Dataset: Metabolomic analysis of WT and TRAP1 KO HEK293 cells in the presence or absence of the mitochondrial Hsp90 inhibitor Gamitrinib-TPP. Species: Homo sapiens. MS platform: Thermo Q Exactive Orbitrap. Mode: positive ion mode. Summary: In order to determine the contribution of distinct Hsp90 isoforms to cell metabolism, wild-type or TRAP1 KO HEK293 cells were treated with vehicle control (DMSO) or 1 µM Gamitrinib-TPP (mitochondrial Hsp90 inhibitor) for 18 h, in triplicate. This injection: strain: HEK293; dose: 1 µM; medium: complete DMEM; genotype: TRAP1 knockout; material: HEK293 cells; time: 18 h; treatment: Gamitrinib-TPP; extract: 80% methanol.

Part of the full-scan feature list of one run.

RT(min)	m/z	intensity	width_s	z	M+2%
12.85	492.008	2.5e4	17	-	-
12.87	260.053	9.9e4	15	-	-
12.87	206.066	6.1e4	18	-	-
12.87	79.021	3.9e4	395	-	-
12.87	697.793	2.9e4	32	-	-
12.87	155.081	2.6e4	201	-	-
12.87	284.053	2.3e4	15	-	-
12.87	782.714	2.0e4	28	-	-
12.87	731.763	1.5e4	27	-	-
12.89	278.063	1.2e5	21	-	-
12.89	323.090	6.1e4	19	-	-
12.89	414.897	5.2e4	31	-	-
12.89	671.796	3.8e4	31	-	-
12.89	816.685	3.6e4	32	-	-
12.89	251.069	2.1e4	32	-	-
12.89	502.918	2.1e4	14	-	-
12.89	418.856	1.9e4	27	-	-
12.89	610.851	1.6e4	26	-	-
12.89	382.959	1.5e4	12	-	-
12.92	493.854	5.0e4	30	-	-
12.92	634.796	3.3e4	33	-	-
12.92	256.928	2.4e4	49	-	-
12.92	153.066	2.0e4	199	-	-
12.92	181.014	1.9e4	22	-	-
12.94	129.066	2.1e5	5	-	-
12.94	133.061	1.5e5	5	-	-
12.94	137.046	1.4e5	54	-	-
12.94	162.076	1.3e5	5	-	-
12.94	170.058	1.3e5	8	-	-
12.94	242.642	1.2e5	14	2	-
12.94	162.112	1.1e5	5	-	-
12.94	156.042	1.1e5	5	-	-
12.94	166.086	1.1e5	196	-	-
12.94	206.055	9.0e4	5	-	-
12.94	104.107	7.8e4	5	-	-
12.94	190.071	7.7e4	9	-	-
12.94	292.102	6.7e4	5	-	-
12.94	282.118	5.8e4	5	-	-
12.94	182.081	5.3e4	6	-	-
12.94	218.984	5.0e4	26	-	-
